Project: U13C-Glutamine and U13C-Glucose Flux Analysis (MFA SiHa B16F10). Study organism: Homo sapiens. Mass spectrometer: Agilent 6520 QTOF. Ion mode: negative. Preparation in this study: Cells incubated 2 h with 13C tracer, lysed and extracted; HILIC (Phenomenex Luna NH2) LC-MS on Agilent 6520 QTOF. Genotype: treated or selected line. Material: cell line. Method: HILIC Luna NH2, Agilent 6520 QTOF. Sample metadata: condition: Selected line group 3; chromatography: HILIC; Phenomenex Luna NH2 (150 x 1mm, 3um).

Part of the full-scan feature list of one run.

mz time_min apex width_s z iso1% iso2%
392.936 12.63 2.2e3 50 - - -
304.933 12.63 1.4e3 48 - - -
276.942 12.65 3.7e3 153 - - -
253.020 12.65 1.3e3 30 - - -
594.800 12.65 1.1e3 14 - - -
222.932 12.68 1.3e3 24 - - -
466.956 12.70 1.1e3 13 - - -
310.932 12.72 3.3e3 46 - - -
376.905 12.72 2.1e3 65 - - -
292.070 12.72 1.2e3 23 - - -
458.898 12.72 1.1e3 7 - - -
174.103 12.73 1.1e3 16 - - -
391.287 12.77 1.8e3 68 - - -
404.887 12.78 1.1e3 34 - - -
440.911 12.80 1.8e3 11 - - -
534.813 12.83 1.3e3 45 - - -
286.906 12.87 1.2e3 7 - - -
292.895 12.87 1.0e3 11 - - -
428.848 12.88 1.3e3 36 - - -
267.072 12.90 2.7e3 20 - - -
512.835 12.90 1.2e3 22 - - -
428.853 12.90 1.1e3 28 - - -
195.084 12.92 2.3e3 34 - - -
238.957 12.92 2.0e3 38 - - -
368.889 12.92 1.4e3 23 - - -
594.791 12.92 1.2e3 21 - - -
292.892 12.92 1.0e3 35 - - -
336.906 12.93 1.5e3 27 - - -
362.970 12.93 1.5e3 7 - - -
336.956 12.93 1.5e3 13 - - -
612.794 12.95 1.3e3 56 - - -
358.889 12.97 1.8e3 13 - - -
352.861 12.97 1.5e3 42 - - -
164.975 12.98 2.4e3 40 - - -
180.954 12.98 1.6e3 47 - - -
456.836 12.98 1.4e3 56 - - -
304.928 12.98 1.0e3 8 - - -
298.923 13.03 1.2e3 30 - - -
254.906 13.03 1.1e3 5 - - -
262.938 13.03 1.1e3 15 - - -
271.098 13.05 2.1e3 99 - - -
193.053 13.07 1.6e3 19 - - -
285.099 13.08 1.7e3 21 - - -
540.820 13.10 1.2e3 37 - - -
336.905 13.12 1.5e3 17 - - -
352.863 13.12 1.3e3 32 - - -
253.022 13.12 1.2e3 25 - - -
94.981 13.13 2.5e3 111 - - -
824.723 13.13 1.2e3 54 - - -
406.161 13.13 1.1e3 5 - - -
238.957 13.15 1.7e3 36 - - -
180.952 13.17 1.6e3 32 - - -
162.963 13.17 1.4e3 32 - - -
506.830 13.18 1.6e3 56 - - -
368.884 13.22 1.4e3 35 - - -
406.158 13.22 1.2e3 86 - - -
322.886 13.22 1.2e3 7 - - -
534.809 13.22 1.0e3 20 - - -
328.892 13.23 1.5e3 62 - - -
450.832 13.23 1.2e3 26 - - -
399.003 13.25 1.4e3 8 - - -
416.839 13.25 1.1e3 5 - - -
362.888 13.25 1.1e3 9 - - -
275.104 13.27 1.2e3 20 - - -
437.044 13.27 1.1e3 19 - - -
355.041 13.28 3.7e3 21 - - -
289.065 13.28 1.3e3 30 - - -
344.867 13.28 1.1e3 64 - - -
164.971 13.30 3.3e3 25 - - -
377.023 13.30 2.1e3 20 - - -
399.006 13.30 1.6e3 23 - - -
512.830 13.30 1.3e3 43 - - -
244.909 13.30 1.0e3 24 - - -
440.865 13.32 1.9e3 27 - - -
208.069 13.32 1.2e3 52 - - -
415.060 13.33 2.6e3 19 - - -
350.869 13.33 1.6e3 51 - - -
358.048 13.33 1.3e3 23 - - -
158.950 13.35 1.4e3 62 - - -
262.925 13.35 1.4e3 7 - - -
434.855 13.37 1.9e3 63 - - -
177.985 13.37 1.4e3 23 - - -
301.051 13.37 1.0e3 17 - - -
280.970 13.38 1.3e3 16 - - -
286.902 13.38 1.3e3 29 - - -
416.267 13.38 1.1e3 38 - - -
265.147 13.40 1.6e3 56 - - -
244.907 13.40 1.3e3 51 - - -
247.042 13.42 2.1e3 9 - - -
222.928 13.42 2.0e3 58 - - -
258.926 13.42 1.0e3 9 - - -
254.904 13.43 1.1e3 9 - - -
230.927 13.45 2.4e3 45 - - -
164.966 13.47 2.6e3 19 - - -
246.899 13.47 1.2e3 37 - - -
291.101 13.47 1.0e3 7 - - -
152.935 13.48 1.0e3 26 - - -
216.921 13.50 1.5e3 46 - - -
223.025 13.52 1.3e3 7 - - -
261.127 13.52 1.1e3 56 - - -
227.100 13.53 1.8e3 51 - - -
156.018 13.55 1.9e3 14 - - -
259.978 13.55 1.2e3 19 - - -
259.126 13.57 1.2e3 16 - - -
301.057 13.57 1.1e3 10 - - -
154.012 13.58 3.3e3 16 - - -
283.264 13.58 1.9e3 81 - - -
318.146 13.58 1.1e3 41 - - -
135.039 13.60 2.8e3 15 - - -
157.020 13.60 1.5e3 20 - - -
274.998 13.60 1.4e3 18 - - -
193.054 13.60 1.3e3 31 - - -
211.032 13.60 1.2e3 6 - - -
223.021 13.60 1.1e3 14 - - -
134.037 13.62 2.2e3 19 - - -
208.067 13.62 1.4e3 15 - - -
286.984 13.62 1.1e3 6 - - -
120.036 13.62 1.1e3 9 - - -
313.986 13.63 3.0e3 19 - - -
164.971 13.63 2.2e3 6 - - -
250.033 13.63 2.1e3 17 - - -
208.064 13.63 1.5e3 8 - - -
253.030 13.63 1.4e3 9 - - -
285.047 13.63 1.1e3 33 - - -
288.001 13.63 1.0e3 20 - - -
315.989 13.65 1.9e3 18 - - -
419.948 13.65 1.9e3 21 - - -
359.044 13.65 1.6e3 14 - - -
252.037 13.65 1.5e3 20 - - -
285.998 13.65 1.5e3 20 - - -
278.004 13.65 1.4e3 22 - - -
363.056 13.65 1.4e3 17 - - -
318.089 13.65 1.2e3 12 - - -
251.056 13.65 1.1e3 10 - - -
178.981 13.65 1.0e3 21 - - -
381.963 13.67 1.9e3 23 - - -
361.050 13.67 1.7e3 17 - - -
274.995 13.67 1.7e3 18 - - -
258.922 13.67 1.3e3 31 - - -
129.038 13.67 1.2e3 13 - - -
291.072 13.67 1.1e3 12 - - -
379.956 13.68 2.9e3 20 1 33 -
210.026 13.68 2.6e3 20 - - -
317.088 13.68 2.4e3 15 - - -
361.052 13.68 1.9e3 7 - - -
421.953 13.68 1.4e3 17 1 41 -
316.082 13.68 1.2e3 10 - - -
130.042 13.70 2.9e3 17 - - -
277.003 13.70 2.0e3 17 - - -
337.062 13.70 1.8e3 14 1 35 -
131.044 13.70 1.6e3 18 - - -
485.919 13.70 1.6e3 21 - - -
341.073 13.70 1.4e3 10 - - -
209.024 13.70 1.3e3 20 - - -
263.067 13.70 1.1e3 9 - - -
173.041 13.72 2.7e3 26 - - -
315.083 13.72 2.0e3 15 - - -
339.070 13.72 1.5e3 13 - - -
705.993 13.72 1.4e3 10 - - -
340.072 13.72 1.2e3 9 - - -
362.056 13.72 1.1e3 17 - - -
212.031 13.73 1.3e3 13 - - -
319.092 13.75 1.4e3 6 - - -
318.145 13.77 1.1e3 11 - - -
235.182 13.77 1.0e3 21 - - -
164.969 13.78 2.1e3 9 - - -
357.026 13.78 1.6e3 58 - - -
98.952 13.82 3.5e3 134 - - -
275.106 13.82 1.7e3 38 - - -
255.023 13.83 1.2e3 22 - - -
432.261 13.85 1.1e3 15 - - -
164.963 13.87 2.6e3 8 - - -
251.063 13.87 1.4e3 52 - - -
255.233 13.88 2.2e3 112 - - -
167.080 13.88 2.0e3 55 - - -
397.019 13.88 1.1e3 27 - - -
234.077 13.88 1.0e3 26 - - -
689.099 13.90 2.0e3 19 - - -
746.057 13.90 1.7e3 21 - - -
285.048 13.90 1.5e3 40 - - -
291.098 13.90 1.4e3 29 - - -
433.291 13.90 1.2e3 30 - - -
134.045 13.90 1.2e3 20 - - -
185.090 13.92 2.1e3 54 - - -
277.100 13.92 1.3e3 7 - - -
289.061 13.92 1.3e3 11 - - -
544.068 13.93 1.3e3 18 - - -
263.065 13.93 1.3e3 17 - - -
310.883 13.93 1.2e3 14 - - -
220.065 13.93 1.1e3 13 - - -
345.088 13.93 1.0e3 12 - - -
684.082 13.95 3.8e3 22 1 37 15
728.048 13.95 2.2e3 17 - - -
473.286 13.95 1.3e3 40 - - -
550.087 13.95 1.2e3 20 - - -
750.029 13.97 1.5e3 19 - - -
711.082 13.97 1.3e3 21 - - -
725.072 13.97 1.1e3 12 1 58 -
706.057 13.98 3.6e3 19 1 27 12
724.075 13.98 2.9e3 20 1 31 22
230.927 13.98 2.0e3 52 - - -
285.099 13.98 1.6e3 10 - - -
331.267 13.98 1.1e3 119 - - -
751.062 13.98 1.1e3 16 - - -
546.071 14.00 1.5e3 18 - - -
277.105 14.00 1.3e3 6 - - -
663.105 14.02 3.1e3 23 1 56 25
584.017 14.02 1.9e3 20 1 26 -
202.054 14.02 1.4e3 72 - - -
232.062 14.02 1.2e3 73 - - -
198.911 14.02 1.1e3 17 - - -
249.035 14.02 1.0e3 16 - - -
729.085 14.03 1.6e3 23 1 43 -
605.999 14.03 1.2e3 23 - - -
162.960 14.07 2.2e3 76 - - -
291.056 14.07 1.8e3 31 - - -
416.268 14.07 1.6e3 152 - - -
157.123 14.07 1.3e3 71 - - -
289.069 14.08 1.2e3 5 - - -
668.126 14.08 1.2e3 8 - - -
247.049 14.13 1.9e3 14 - - -
291.096 14.17 1.4e3 8 - - -
244.906 14.17 1.3e3 46 - - -
158.950 14.18 1.2e3 21 - - -
433.294 14.18 1.1e3 6 - - -
475.301 14.18 1.1e3 54 - - -
134.973 14.22 2.9e3 139 - - -
116.071 14.23 1.0e3 12 - - -
254.904 14.23 1.0e3 16 - - -
292.891 14.25 1.5e3 15 - - -
350.867 14.25 1.0e3 23 - - -
289.067 14.27 1.4e3 9 - - -
247.051 14.30 1.9e3 5 - - -
249.034 14.30 1.2e3 12 - - -
253.022 14.32 1.8e3 40 - - -
292.893 14.32 1.3e3 11 - - -
254.906 14.32 1.1e3 28 - - -
198.965 14.33 2.2e3 19 - - -
432.262 14.33 1.3e3 32 - - -
705.996 14.35 1.6e3 8 - - -
211.077 14.35 1.1e3 24 - - -
263.009 14.37 1.1e3 8 - - -
193.057 14.38 1.1e3 15 - - -
325.026 14.38 1.0e3 14 - - -
124.963 14.42 2.1e3 75 - - -
271.100 14.42 1.4e3 9 - - -
310.893 14.42 1.3e3 8 - - -
255.026 14.42 1.1e3 12 - - -
196.994 14.45 1.4e3 36 - - -
233.047 14.48 2.6e3 68 - - -
258.921 14.48 1.6e3 32 - - -
234.925 14.52 1.3e3 35 - - -
146.033 14.53 1.1e3 14 - - -
336.898 14.55 1.1e3 9 - - -
152.932 14.57 1.4e3 34 - - -
203.064 14.57 1.4e3 7 - - -
447.273 14.58 1.4e3 68 - - -
275.106 14.60 1.7e3 32 - - -
192.069 14.60 1.5e3 145 - - -
227.203 14.62 1.1e3 7 - - -
361.186 14.62 1.1e3 13 - - -
254.958 14.63 1.9e3 24 - - -
177.036 14.63 1.8e3 14 - - -
325.019 14.63 1.2e3 14 - - -
459.305 14.63 1.1e3 62 - - -
218.913 14.65 1.3e3 21 - - -
225.050 14.65 1.1e3 14 - - -
233.051 14.67 2.3e3 13 - - -
174.059 14.67 2.0e3 160 - - -
243.084 14.67 1.2e3 17 - - -
178.977 14.67 1.2e3 13 - - -
235.181 14.67 1.1e3 33 - - -
461.293 14.68 1.1e3 16 - - -
78.960 14.70 3.5e3 21 - - -
289.064 14.70 1.3e3 29 - - -
322.015 14.70 1.1e3 11 - - -
167.036 14.72 1.6e3 23 - - -
152.015 14.72 1.2e3 23 - - -
95.962 14.73 2.0e3 18 - - -
356.023 14.73 1.5e3 27 - - -
123.998 14.73 1.4e3 15 - - -
473.287 14.73 1.2e3 57 - - -
483.094 14.73 1.1e3 13 - - -
173.111 14.73 1.0e3 7 - - -
1001.918 14.75 3.7e3 4 - - -
999.919 14.75 3.3e3 6 - - -
120.037 14.75 2.2e3 7 - - -
691.975 14.75 2.1e3 6 - - -
1030.013 14.75 1.3e3 7 - - -
304.107 14.75 1.2e3 9 - - -
256.902 14.77 1.7e3 24 - - -
118.954 14.77 1.3e3 12 - - -
249.039 14.80 1.4e3 7 - - -
254.906 14.80 1.0e3 31 - - -
233.923 14.83 1.9e3 25 - - -
124.001 14.83 1.7e3 9 - - -
247.047 14.85 2.6e3 38 - - -
441.134 14.85 1.4e3 67 - - -
152.931 14.85 1.1e3 33 - - -
361.188 14.85 1.1e3 37 - - -
164.971 14.87 1.0e3 22 - - -
196.994 14.88 1.3e3 34 - - -
318.147 14.88 1.1e3 49 - - -
447.274 14.90 1.4e3 71 - - -
235.181 14.92 1.2e3 64 - - -
234.923 14.93 1.9e3 18 - - -
210.918 14.93 1.2e3 10 - - -
433.292 14.95 1.8e3 103 - - -
140.939 14.95 1.1e3 125 - - -
345.089 14.97 1.5e3 10 - - -
233.047 14.98 2.0e3 22 - - -
285.044 14.98 1.3e3 14 - - -
289.060 15.00 1.2e3 9 - - -
405.159 15.02 1.7e3 30 - - -
325.024 15.02 1.5e3 43 1 35 45
461.285 15.02 1.1e3 37 1 43 -
310.899 15.03 1.8e3 24 - - -
285.097 15.03 1.0e3 7 - - -
288.912 15.05 1.2e3 29 - - -
146.039 15.05 1.0e3 7 - - -
285.099 15.07 1.3e3 34 - - -
371.243 15.08 1.5e3 19 - - -
241.059 15.12 1.0e3 8 - - -
442.113 15.13 1.9e3 13 - - -
511.125 15.15 1.3e3 21 - - -
167.042 15.15 1.2e3 14 - - -
146.041 15.17 1.5e3 6 - - -
197.056 15.17 1.4e3 17 - - -
211.078 15.17 1.1e3 32 - - -
227.201 15.17 1.1e3 112 - - -
160.007 15.18 2.7e3 20 - - -
286.911 15.18 1.9e3 52 - - -
210.918 15.18 1.9e3 12 - - -
304.058 15.18 1.8e3 33 - - -
145.060 15.18 1.4e3 20 - - -
193.056 15.18 1.3e3 57 - - -
153.066 15.18 1.2e3 20 - - -
674.097 15.18 1.0e3 12 - - -
254.077 15.20 3.6e3 22 - - -
210.088 15.20 1.9e3 22 - - -
431.228 15.20 1.5e3 20 - - -
238.081 15.20 1.5e3 24 - - -
181.059 15.20 1.4e3 11 - - -
198.088 15.20 1.2e3 18 - - -
697.079 15.20 1.1e3 11 - - -
659.125 15.22 2.1e3 17 - - -
312.094 15.22 2.0e3 11 - - -
154.026 15.22 1.7e3 18 - - -
155.081 15.22 1.5e3 16 - - -
717.065 15.22 1.1e3 19 - - -
228.099 15.23 3.8e3 22 - - -
260.088 15.23 2.8e3 23 - - -
695.078 15.23 2.6e3 18 - - -
312.091 15.23 2.1e3 16 - - -
352.043 15.23 1.8e3 33 - - -
343.212 15.23 1.7e3 24 - - -
394.004 15.23 1.1e3 30 - - -
143.107 15.23 1.1e3 10 - - -
651.115 15.25 3.5e3 16 1 34 37
332.072 15.25 1.7e3 18 - - -
179.044 15.25 1.5e3 19 - - -
367.018 15.25 1.4e3 24 - - -
381.986 15.25 1.1e3 25 - - -
184.109 15.25 1.0e3 15 - - -
679.105 15.27 3.6e3 19 - - -
318.076 15.27 2.6e3 24 - - -
658.127 15.27 2.4e3 17 - - -
315.180 15.27 2.4e3 21 - - -
271.098 15.27 1.5e3 24 - - -
410.048 15.27 1.4e3 26 - - -
701.089 15.27 1.2e3 23 1 49 -
675.099 15.27 1.2e3 18 - - -
673.096 15.28 3.1e3 18 - - -
331.069 15.28 2.3e3 22 - - -
641.208 15.28 1.8e3 19 - - -
717.057 15.28 1.2e3 18 - - -
639.153 15.28 1.2e3 18 - - -
254.902 15.28 1.0e3 11 - - -
274.091 15.30 3.0e3 23 - - -
387.997 15.30 3.0e3 30 1 24 26
346.034 15.30 2.8e3 29 - - -
667.188 15.30 1.8e3 18 - - -
368.014 15.30 1.4e3 9 - - -
185.057 15.30 1.2e3 20 - - -
132.936 15.32 1.7e3 31 - - -
275.103 15.32 1.7e3 24 - - -
155.077 15.32 1.5e3 11 - - -
956.975 15.32 1.4e3 87 - - -
409.978 15.32 1.2e3 31 - - -
351.043 15.33 2.3e3 25 - - -
680.108 15.33 1.1e3 19 - - -
660.130 15.37 3.1e3 15 1 43 30
375.165 15.37 1.2e3 13 - - -
263.007 15.38 3.1e3 43 - - -
192.065 15.38 1.5e3 21 - - -
195.039 15.38 1.4e3 14 - - -
242.081 15.40 1.6e3 11 - - -
682.112 15.40 1.6e3 17 - - -
247.050 15.42 1.9e3 23 - - -
604.991 15.42 1.3e3 15 - - -
